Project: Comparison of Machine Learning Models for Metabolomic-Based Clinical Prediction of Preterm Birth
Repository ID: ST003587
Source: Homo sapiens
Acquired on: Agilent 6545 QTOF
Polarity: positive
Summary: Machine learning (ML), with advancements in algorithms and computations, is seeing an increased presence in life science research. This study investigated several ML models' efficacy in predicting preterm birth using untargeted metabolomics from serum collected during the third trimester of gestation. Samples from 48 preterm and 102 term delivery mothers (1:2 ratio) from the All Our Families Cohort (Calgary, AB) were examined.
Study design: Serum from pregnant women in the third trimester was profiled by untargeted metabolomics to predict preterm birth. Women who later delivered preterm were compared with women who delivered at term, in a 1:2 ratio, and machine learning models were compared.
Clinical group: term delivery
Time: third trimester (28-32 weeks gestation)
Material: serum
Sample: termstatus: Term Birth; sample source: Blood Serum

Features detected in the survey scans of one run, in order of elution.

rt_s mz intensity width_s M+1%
184 192.062 1.3e3 6 -
184 167.068 1.5e3 6 -
184 248.148 1.1e3 5 -
185 168.063 4.3e3 4 7
185 170.081 1.9e3 6 -
185 279.131 1.3e3 6 -
185 170.117 9.6e2 4 -
185 215.088 2.0e3 5 -
186 176.074 2.6e3 5 -
186 268.115 2.4e3 5 16
186 257.098 1.9e3 8 -
186 271.040 1.0e3 3 -
186 110.012 9.7e2 4 -
186 259.117 8.6e2 5 -
186 151.039 1.7e3 4 -
186 130.526 1.5e3 4 -
186 276.143 1.1e3 5 -
186 140.068 3.5e3 7 -
186 201.073 2.9e3 7 -
186 172.102 8.4e2 4 -
186 190.047 7.8e2 5 -
186 165.052 7.5e2 9 -
186 227.053 7.1e2 6 -
187 169.097 3.5e3 3 -
187 229.068 3.3e3 5 -
187 239.088 1.7e3 4 17
187 195.063 1.4e3 4 -
187 123.091 1.1e3 7 -
187 142.086 9.4e2 4 -
187 184.094 7.7e2 6 -
187 279.169 1.6e3 4 18
187 224.089 8.4e2 11 -
187 144.101 6.3e2 8 -
187 125.986 3.7e3 179 -
187 201.109 1.6e3 5 -
188 194.079 1.3e3 5 -
188 194.117 6.7e2 12 -
189 172.133 2.4e3 4 -
189 251.055 6.3e2 4 -
189 319.161 2.3e3 18 -
190 107.541 1.4e3 4 -
190 87.028 1.4e3 5 -
190 133.051 7.0e2 4 -
190 124.075 6.4e2 4 -
190 205.044 7.4e2 4 -
190 319.135 6.6e2 7 -
190 204.158 1.2e3 4 -
191 97.065 6.7e2 4 -
191 144.080 6.3e2 5 -
191 225.119 1.2e3 3 -
191 156.102 1.8e3 4 -
191 329.203 1.6e3 3 18
191 300.133 9.9e2 4 -
191 173.129 7.1e2 5 -
191 210.074 6.2e2 6 -
192 242.100 1.0e3 5 -
192 149.057 9.7e2 4 -
192 367.230 6.5e2 3 -
192 126.555 6.8e2 4 -
193 287.109 1.6e3 5 -
193 247.115 1.0e3 6 -
193 193.083 2.6e3 4 -
193 146.117 1.7e3 3 -
193 100.112 7.7e2 4 -
193 185.128 1.9e3 4 -
193 231.083 1.5e3 6 -
194 168.099 1.0e3 6 -
194 126.054 7.4e2 4 -
194 267.142 8.2e2 4 -
195 111.043 8.2e2 4 -
195 189.074 6.6e2 7 -
195 190.143 7.2e2 4 -
195 143.070 3.4e3 4 -
195 214.143 2.6e3 3 -
195 269.149 7.6e2 5 -
196 115.075 7.5e2 4 -
196 165.052 1.9e3 4 -
196 249.064 1.2e3 4 -
196 111.525 7.2e2 4 -
196 113.059 6.9e2 5 -
196 165.112 2.9e3 4 -
196 221.090 2.2e3 6 -
196 175.034 2.1e3 5 -
196 153.052 1.4e3 5 -
196 164.068 6.4e2 8 -
197 102.033 9.6e2 4 -
197 472.682 7.4e2 3 -
197 298.125 6.9e2 5 -
197 404.214 4.1e3 3 18
197 491.655 1.1e3 4 43
197 105.525 8.1e2 5 -
197 182.138 7.1e2 3 -
197 301.125 5.0e3 7 12
197 335.157 6.7e2 7 -
198 283.164 9.1e2 11 -
198 309.179 1.1e3 5 -
198 212.094 9.5e2 22 -
199 273.130 1.2e3 7 -
199 250.105 6.2e2 5 -
199 258.169 1.9e3 3 -
199 194.079 1.3e3 4 -
199 111.080 1.0e3 14 -
199 191.092 3.1e3 3 13
199 255.083 1.0e3 9 -
199 420.164 6.6e2 3 -
200 238.104 8.5e2 6 -
201 195.074 3.1e3 4 -
201 582.297 2.3e3 3 25
201 254.101 9.0e2 5 -
201 222.111 8.3e2 10 -
201 542.293 3.8e3 3 27
201 323.157 3.0e3 4 17
201 199.057 2.7e3 4 -
201 89.530 7.8e2 5 -
201 277.115 7.2e2 8 -
202 229.104 2.3e3 13 12
202 182.079 1.6e3 5 -
202 205.044 1.4e3 3 -
202 378.198 7.6e2 4 -
202 289.124 6.6e2 6 -
202 290.099 6.3e2 9 -
202 363.131 2.8e3 2 14
202 109.064 1.8e3 4 -
202 57.070 1.2e3 3 -
202 103.528 1.1e3 4 -
202 124.006 9.6e2 4 -
202 349.138 9.3e2 5 -
202 264.038 8.8e2 5 -
202 201.043 8.8e2 4 -
202 263.113 6.5e2 2 -
202 145.086 3.2e3 4 -
202 173.065 1.8e3 3 -
202 167.068 1.4e3 4 -
202 115.075 1.3e3 5 -
202 242.069 1.2e3 4 -
202 124.041 1.0e3 4 -
202 351.151 9.6e2 7 -
202 293.090 7.6e2 4 -
202 139.073 7.5e2 4 -
202 282.131 6.9e2 6 -
202 391.130 6.8e2 3 -
202 121.539 6.7e2 4 -
202 164.060 6.5e2 2 -
202 525.219 6.4e2 2 -
203 167.996 2.4e3 4 -
203 334.172 1.4e3 4 -
203 485.356 1.2e3 4 28
203 275.084 9.8e2 4 -
203 237.073 8.6e2 4 -
203 98.975 8.6e2 5 -
203 418.193 6.2e2 4 -
203 241.068 2.6e3 5 -
203 432.208 1.7e3 6 -
203 202.047 1.3e3 5 -
204 243.182 3.0e3 4 30
204 395.177 1.6e3 4 23
204 367.182 1.5e3 5 18
204 211.144 1.4e3 4 -
204 184.096 9.2e2 3 -
204 321.141 2.3e3 3 14
204 202.107 1.1e3 5 -
204 255.120 9.6e2 5 -
204 265.115 8.1e2 6 -
204 299.158 7.9e2 4 -
204 163.034 7.5e2 5 -
204 223.107 4.9e3 3 -
204 189.123 6.4e2 4 -
204 120.080 1.3e3 5 -
204 298.096 8.1e2 3 -
204 249.157 6.2e2 4 -
205 225.121 3.2e3 2 -
205 239.148 3.0e3 3 15
205 323.100 9.1e2 3 -
205 293.146 2.9e3 5 -
205 139.051 1.5e3 3 -
205 294.134 1.1e3 6 -
205 102.091 7.3e2 4 -
206 201.109 2.0e3 5 -
206 223.143 1.8e3 4 -
206 208.094 1.1e3 7 -
206 256.174 7.7e2 3 -
206 219.054 1.8e3 3 -
206 87.028 9.4e2 3 -
206 73.064 8.5e2 4 -
206 167.002 3.5e3 3 -
206 173.018 2.8e3 4 -
206 569.290 1.3e3 4 28
206 144.101 8.3e2 6 -
207 111.043 3.6e3 4 -
207 104.518 8.4e2 4 -
207 117.102 4.0e3 3 -
207 372.188 3.8e3 16 23
207 208.028 7.7e2 5 -
207 151.036 7.2e2 9 -
207 271.078 6.8e2 6 -
207 542.293 3.2e3 3 28
207 478.250 2.0e3 4 26
208 390.198 3.7e3 4 17
208 295.157 1.3e3 4 26
208 195.063 1.2e3 4 -
208 221.169 1.1e3 2 -
208 203.053 9.9e2 4 -
208 267.132 9.6e2 6 -
208 276.118 7.6e2 5 -
208 275.109 2.8e3 3 -
208 143.072 2.4e3 4 -
208 249.060 2.0e3 4 -
208 239.141 1.8e3 2 -
208 160.075 1.6e3 4 -
208 247.114 1.2e3 9 -
208 589.307 1.2e3 2 32
208 302.146 9.3e2 3 -
208 152.081 9.2e2 4 -
208 115.054 8.8e2 4 -
208 476.243 6.4e2 2 -
208 409.186 3.6e3 2 25
208 394.232 2.6e3 7 21
208 130.065 2.6e3 4 -
208 117.057 1.5e3 4 -
208 379.182 9.5e2 4 -
208 255.121 7.6e2 3 -
208 462.218 7.0e2 5 -
209 142.065 1.5e3 3 -
209 289.048 1.1e3 3 -
209 492.228 7.7e2 3 -
209 306.038 6.4e2 4 -
209 431.225 2.8e3 3 -
209 301.124 1.2e3 5 -
209 349.145 7.1e2 4 -
209 142.539 6.5e2 3 -
209 515.281 1.0e3 4 29
209 91.054 8.2e2 5 -
210 367.126 1.1e3 4 -
210 237.109 9.9e2 5 -
210 235.104 9.5e2 4 -
210 217.068 8.3e2 4 -
210 161.065 3.8e3 3 16
210 219.110 2.3e3 4 16
210 283.173 2.0e3 4 15
211 114.091 1.8e3 3 -
211 200.090 1.8e3 5 -
211 464.235 1.1e3 6 -
211 172.052 9.5e2 3 -
211 185.115 7.6e2 4 -
211 269.099 1.5e3 5 -
211 197.128 9.1e2 4 -
212 279.169 1.4e3 4 -
212 178.084 9.8e2 13 -
212 258.109 6.5e2 4 -
212 281.112 2.3e3 4 12
212 255.131 7.5e2 6 -
212 237.159 4.2e3 3 13
212 445.240 3.6e3 4 25
212 168.063 7.9e2 5 -
213 173.107 1.9e3 3 -
213 177.050 1.1e3 4 -
213 315.140 9.0e2 12 -
213 115.075 1.7e3 4 -
213 189.123 1.7e3 3 -
213 102.091 1.6e3 3 -
213 337.172 1.1e3 5 -
213 257.045 9.7e2 4 -
213 309.180 7.4e2 5 -
213 433.211 7.0e2 7 -
213 506.245 4.3e3 3 20
213 271.114 1.6e3 9 -
213 253.153 1.3e3 3 -
213 283.166 9.4e2 4 -
213 242.138 8.6e2 2 -
214 404.214 2.1e3 7 23
214 238.107 1.1e3 8 -
214 189.013 9.2e2 3 -
214 138.091 7.2e2 4 -
214 171.062 9.1e2 3 -
214 106.027 7.1e2 4 -
214 97.991 1.1e3 4 -
215 299.079 4.5e3 3 15
215 210.043 2.1e3 4 -
215 479.122 1.1e3 3 -
215 95.049 7.6e2 6 -
215 412.054 6.4e2 2 -
215 261.142 4.1e3 2 12
215 131.036 2.7e3 4 -
215 226.015 2.1e3 3 13
215 96.520 1.9e3 5 -
215 285.118 1.3e3 2 26
215 215.022 1.2e3 4 -
215 215.076 1.1e3 2 -
215 321.061 1.1e3 3 -
215 193.045 1.0e3 4 -
215 240.159 9.1e2 4 -
215 582.297 8.9e2 3 -
215 260.011 7.2e2 3 -
215 473.105 6.4e2 2 -
215 457.140 6.3e2 2 -
215 180.099 4.9e3 4 -
215 261.064 2.7e3 4 10
215 195.149 1.5e3 3 -
215 56.049 1.4e3 3 -
215 289.124 1.3e3 11 -
215 273.156 1.1e3 2 -
215 299.145 8.9e2 6 -
216 432.209 3.0e3 6 -
216 103.590 2.8e3 4 -
216 148.112 2.7e3 3 -
216 319.162 2.5e3 9 20
216 151.032 2.4e3 4 -
216 165.138 1.9e3 3 -
216 543.286 1.9e3 4 -
216 126.593 8.7e2 3 -
216 85.012 6.9e2 4 -
216 298.125 7.2e2 4 -
216 347.136 6.9e2 3 -
216 545.292 3.1e3 5 25
216 245.099 2.1e3 8 -
216 418.226 1.8e3 10 26
216 448.240 1.4e3 7 -
216 410.227 1.1e3 7 -
216 180.063 7.9e2 4 -
217 200.127 2.3e3 3 -
217 275.135 7.9e2 9 -
217 158.117 2.7e3 4 -
217 617.313 1.5e3 7 -
217 216.123 8.5e2 4 -
217 109.041 6.6e2 5 -
217 182.079 2.9e3 4 -
217 132.102 9.6e2 4 -
217 154.084 7.6e2 4 -
217 159.065 6.4e2 3 -
218 303.140 1.7e3 4 -
218 263.079 1.0e3 8 -
218 208.094 1.0e3 3 -
218 168.099 8.5e2 5 -
218 515.282 7.1e2 3 -
218 194.079 6.7e2 4 -
218 478.250 2.0e3 5 24
218 345.150 9.0e2 6 -
219 189.123 2.8e3 3 -
219 227.124 1.1e3 3 -
219 467.175 8.6e2 3 -
219 437.224 6.7e2 2 -
219 228.133 7.6e2 3 -
220 185.104 1.2e3 4 30
220 171.099 7.3e2 3 -
220 162.102 6.8e2 4 -
220 198.043 3.6e3 4 -
220 208.133 1.3e3 4 -
220 96.080 8.7e2 3 -
220 369.199 7.2e2 5 -
220 282.099 6.9e2 3 -
221 117.549 2.1e3 3 -
221 357.210 1.9e3 3 -
221 76.523 8.7e2 3 -
221 133.065 7.1e2 2 -
221 395.157 6.3e2 3 -
221 97.036 4.9e3 4 -
221 441.162 1.3e3 3 -
221 256.154 9.6e2 4 -
221 413.214 1.1e3 7 -
221 219.084 8.4e2 3 -
221 239.136 6.8e2 3 -
222 283.165 1.7e3 3 -
222 253.104 1.7e3 4 -
222 158.096 1.4e3 4 -
222 255.170 2.1e3 3 16
222 184.097 1.6e3 4 -
222 232.154 9.6e2 3 -
223 344.157 6.7e2 3 -
223 573.311 6.2e2 5 -
223 282.133 6.2e2 6 -
223 287.160 4.0e3 5 35
223 300.200 6.6e2 4 -
223 217.097 3.5e3 3 15
223 167.077 8.0e2 3 -
224 259.114 3.9e3 3 10
224 209.137 1.3e3 2 -
224 524.196 8.3e2 3 -
224 112.076 6.7e2 3 -
224 122.044 4.6e3 4 -
224 81.017 3.8e3 4 -
224 110.536 2.3e3 4 -
224 206.088 1.7e3 3 -
224 300.147 8.3e2 2 -
224 131.551 7.8e2 4 -
224 109.517 6.8e2 4 -
224 137.559 6.8e2 3 -
224 230.106 4.0e3 2 24
224 160.064 3.5e3 3 22
224 130.030 2.1e3 4 -
224 102.032 2.0e3 4 -
224 242.033 1.1e3 3 -
224 114.055 1.1e3 4 -
224 99.080 1.1e3 4 -
224 142.555 9.8e2 3 -
224 365.125 6.7e2 2 -
225 131.049 4.8e3 4 -
225 136.046 1.5e3 5 -
225 187.096 1.4e3 5 -
225 151.059 9.5e2 3 -
225 192.072 9.1e2 3 -
